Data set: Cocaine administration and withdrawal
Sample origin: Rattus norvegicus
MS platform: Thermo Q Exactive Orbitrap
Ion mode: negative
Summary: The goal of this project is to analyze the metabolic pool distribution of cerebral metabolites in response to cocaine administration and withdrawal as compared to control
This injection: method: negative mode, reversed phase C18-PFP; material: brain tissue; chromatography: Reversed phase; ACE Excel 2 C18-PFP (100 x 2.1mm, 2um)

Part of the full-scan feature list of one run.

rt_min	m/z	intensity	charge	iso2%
5.92	858.0	7.4e3	-	-
5.92	893.2	7.4e3	-	-
5.92	923.4	6.3e3	-	-
5.93	851.8	1.8e4	1	-
5.93	956.1	1.4e4	-	-
5.93	397.1	1.4e4	-	-
5.93	745.6	1.3e4	-	-
5.93	327.4	1.2e4	-	-
5.93	353.5	1.1e4	-	-
5.93	779.2	1.1e4	-	-
5.93	839.2	1.0e4	-	-
5.93	946.7	1.0e4	-	-
5.93	854.5	9.9e3	-	-
5.93	973.6	9.4e3	-	-
5.93	326.5	8.9e3	-	-
5.93	970.1	6.7e3	-	-
5.93	798.3	6.4e3	-	-
5.94	352.6	1.9e4	-	-
5.94	848.1	1.6e4	-	-
5.94	930.8	1.5e4	-	-
5.94	541.8	1.1e4	-	-
5.94	512.5	1.1e4	-	-
5.94	621.0	1.1e4	-	-
5.94	981.7	7.8e3	1	-
5.94	677.2	7.1e3	-	-
5.94	952.7	7.0e3	-	-
5.94	411.4	6.6e3	-	-
5.94	863.8	2.1e4	-	-
5.94	880.6	1.4e4	-	-
5.94	850.6	1.3e4	-	-
5.94	505.3	6.8e3	-	-
5.94	684.8	5.9e3	-	-
5.95	966.1	2.6e4	-	-
5.95	834.4	2.6e4	-	-
5.95	741.8	2.5e4	-	-
5.95	658.2	2.3e4	-	-
5.95	872.4	1.8e4	-	-
5.95	740.6	1.6e4	-	-
5.95	787.1	1.5e4	-	-
5.95	791.4	1.4e4	-	-
